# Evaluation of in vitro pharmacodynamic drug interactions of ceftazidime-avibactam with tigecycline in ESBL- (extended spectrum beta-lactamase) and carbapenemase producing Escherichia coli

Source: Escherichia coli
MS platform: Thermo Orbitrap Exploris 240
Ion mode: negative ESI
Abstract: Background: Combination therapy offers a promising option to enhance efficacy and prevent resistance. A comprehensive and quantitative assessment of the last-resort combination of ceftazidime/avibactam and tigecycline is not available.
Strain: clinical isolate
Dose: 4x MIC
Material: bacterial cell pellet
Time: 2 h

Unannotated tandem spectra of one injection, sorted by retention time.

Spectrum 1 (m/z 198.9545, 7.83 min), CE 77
Intense | 198.954
Moderate | 180.945, 76.970, 156.516, 72.165, 64.465

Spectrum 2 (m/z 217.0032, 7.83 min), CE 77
Intense | 59.014, 174.994
Moderate | 129.902, 116.131

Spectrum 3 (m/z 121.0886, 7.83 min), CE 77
Intense | 121.089
Moderate | 76.040, 63.484, 59.363

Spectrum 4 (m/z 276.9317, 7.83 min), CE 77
Intense | 258.921, 276.932
Moderate | 214.706, 168.919, 118.560

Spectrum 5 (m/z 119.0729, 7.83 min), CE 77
Intense | 119.073
Moderate | 55.474
Faint | 58.982, 62.237, 79.872, 42.278

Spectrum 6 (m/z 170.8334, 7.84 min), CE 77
Intense | 170.834
Faint | 128.900, 60.071

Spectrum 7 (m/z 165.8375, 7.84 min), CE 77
Intense | 165.838
Moderate | 65.601, 71.411
Faint | 49.026, 61.120, 79.834, 55.230, 81.892

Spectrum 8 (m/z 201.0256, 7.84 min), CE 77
Intense | 59.014
Moderate | 157.037
Faint | 58.554, 57.119, 95.165, 139.611

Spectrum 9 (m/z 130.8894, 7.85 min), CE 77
Intense | 130.889
Moderate | 87.045
Faint | 67.053

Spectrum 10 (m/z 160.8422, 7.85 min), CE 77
Intense | 160.842
Faint | 128.985, 40.496

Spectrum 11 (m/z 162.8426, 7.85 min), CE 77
Intense | 162.840
Faint | 83.649, 142.377, 43.540, 112.608, 69.598

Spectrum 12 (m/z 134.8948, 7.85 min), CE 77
Intense | 134.895
Moderate | 99.926, 92.026

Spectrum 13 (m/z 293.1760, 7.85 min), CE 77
Intense | 221.155, 236.106, 220.146
Moderate | 274.880, 71.014, 193.159, 153.939, 233.141, 169.850

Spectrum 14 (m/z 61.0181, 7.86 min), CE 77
Intense | 61.018
Faint | 44.932

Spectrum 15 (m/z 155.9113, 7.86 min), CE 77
Intense | 61.988, 155.911
Faint | 146.903, 128.131

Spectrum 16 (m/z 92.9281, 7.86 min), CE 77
Intense | 92.928
Moderate | 93.010

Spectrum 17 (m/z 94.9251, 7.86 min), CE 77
Intense | 94.925
Moderate | 43.460, 49.407, 84.456, 84.450, 48.785

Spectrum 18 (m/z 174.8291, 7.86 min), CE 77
Intense | 174.828
Moderate | 60.099, 49.756, 51.770, 97.844, 84.239, 57.613, 63.714

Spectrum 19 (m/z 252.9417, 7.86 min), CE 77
Intense | 209.155, 198.955, 104.436, 181.776, 174.322, 51.264, 242.659, 134.708, 69.748

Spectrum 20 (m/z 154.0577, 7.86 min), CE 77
Intense | 48.000
Moderate | 90.285, 48.804, 41.508, 72.865, 103.939

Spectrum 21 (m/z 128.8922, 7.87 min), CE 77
Intense | 128.892
Faint | 129.038

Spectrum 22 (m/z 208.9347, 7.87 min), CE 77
Intense | 70.341, 68.387, 69.870

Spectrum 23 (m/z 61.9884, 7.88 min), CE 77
Intense | 61.988
Moderate | 45.994

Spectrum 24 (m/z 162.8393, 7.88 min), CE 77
Intense | 162.840
Faint | 53.581, 123.365, 116.056, 60.827, 92.618, 51.152, 94.183

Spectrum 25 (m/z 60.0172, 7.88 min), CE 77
Intense | 60.017
Faint | 59.014

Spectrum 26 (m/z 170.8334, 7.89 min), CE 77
Intense | 170.834
Moderate | 128.901
Faint | 106.714, 80.466, 43.533, 57.358, 43.838, 100.418, 110.745, 43.462

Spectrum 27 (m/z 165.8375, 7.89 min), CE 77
Intense | 165.838
Faint | 49.844, 41.642, 40.936

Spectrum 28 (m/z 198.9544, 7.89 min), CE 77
Intense | 198.955
Moderate | 180.944, 141.512, 46.819

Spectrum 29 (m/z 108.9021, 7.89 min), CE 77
Intense | 108.902, 60.994, 51.464

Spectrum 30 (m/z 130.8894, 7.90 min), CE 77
Intense | 130.889
Moderate | 87.045
Faint | 113.025

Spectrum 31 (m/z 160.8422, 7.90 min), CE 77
Intense | 160.842
Faint | 93.528, 53.644, 47.663, 45.534, 51.180, 116.928, 91.539, 99.305

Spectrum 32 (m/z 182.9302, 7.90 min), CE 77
Intense | 61.988
Moderate | 182.931, 71.998, 47.927

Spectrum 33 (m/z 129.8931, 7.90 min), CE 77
Intense | 129.893
Moderate | 65.987, 88.040
Faint | 64.052, 60.002

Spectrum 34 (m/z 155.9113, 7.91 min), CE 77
Intense | 61.988, 155.911
Faint | 45.993

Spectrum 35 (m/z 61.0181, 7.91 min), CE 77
Intense | 61.018

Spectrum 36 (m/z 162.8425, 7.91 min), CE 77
Intense | 162.840
Faint | 83.959, 45.288, 64.415, 67.598, 86.464

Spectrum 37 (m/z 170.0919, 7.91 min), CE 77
Intense | 153.065, 170.092, 72.009
Moderate | 109.076, 86.007

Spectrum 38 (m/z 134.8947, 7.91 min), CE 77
Intense | 134.895
Moderate | 99.926, 92.026

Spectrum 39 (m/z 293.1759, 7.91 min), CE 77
Intense | 221.155, 236.106, 220.147
Moderate | 274.879

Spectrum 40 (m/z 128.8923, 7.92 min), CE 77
Intense | 128.892
Faint | 85.030

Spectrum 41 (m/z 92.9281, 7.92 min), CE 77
Intense | 92.928
Moderate | 51.082, 44.037
Faint | 70.828, 61.598, 88.534

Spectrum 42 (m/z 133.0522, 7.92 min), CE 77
Intense | 133.052
Moderate | 65.054

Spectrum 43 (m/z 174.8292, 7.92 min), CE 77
Intense | 174.828
Moderate | 52.536, 98.479, 65.406, 41.006, 55.077

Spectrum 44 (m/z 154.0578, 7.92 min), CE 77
Intense | 47.999
Moderate | 75.073, 60.820, 143.472, 54.839, 63.238, 87.553, 77.448

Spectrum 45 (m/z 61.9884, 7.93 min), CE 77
Intense | 61.988
Moderate | 45.994

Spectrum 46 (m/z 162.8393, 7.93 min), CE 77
Intense | 162.840
Faint | 70.554, 49.778, 78.983

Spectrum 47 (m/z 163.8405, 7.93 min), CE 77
Intense | 163.840
Faint | 63.845, 74.763, 43.527, 75.187, 51.818, 119.531, 142.904, 94.597, 119.849, 40.212

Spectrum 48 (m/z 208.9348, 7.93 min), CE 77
Intense | 154.947, 187.112, 98.049, 47.978

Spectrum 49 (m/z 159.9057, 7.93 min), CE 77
Intense | 61.988
Moderate | 159.905
Faint | 99.021

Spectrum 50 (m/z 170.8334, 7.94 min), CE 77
Intense | 170.833
Faint | 128.901, 84.968

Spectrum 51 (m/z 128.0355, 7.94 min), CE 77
Intense | 128.036
Faint | 67.165

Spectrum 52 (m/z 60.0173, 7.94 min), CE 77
Intense | 60.017

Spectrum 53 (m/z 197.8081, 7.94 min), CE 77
Intense | 162.839, 197.808, 160.843

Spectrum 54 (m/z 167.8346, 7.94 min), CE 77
Intense | 167.835
Moderate | 132.868, 103.801, 45.082, 153.610, 48.119, 92.780, 74.550, 66.299

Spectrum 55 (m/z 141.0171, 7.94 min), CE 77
Intense | 59.014
Faint | 95.426, 91.733, 99.830, 56.276, 47.397, 63.620

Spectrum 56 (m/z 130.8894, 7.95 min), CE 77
Intense | 130.889
Faint | 87.045, 85.066

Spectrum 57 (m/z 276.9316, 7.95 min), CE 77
Intense | 258.921, 276.932, 240.912
Moderate | 96.073

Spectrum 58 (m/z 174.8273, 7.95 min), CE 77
Intense | 174.828
Moderate | 169.828
Faint | 47.776, 116.643, 126.552, 75.599, 47.413

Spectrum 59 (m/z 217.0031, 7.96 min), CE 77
Intense | 59.014
Moderate | 174.993, 217.004
Faint | 203.233, 75.051

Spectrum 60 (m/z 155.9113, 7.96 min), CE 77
Intense | 61.988, 155.911
Faint | 45.993
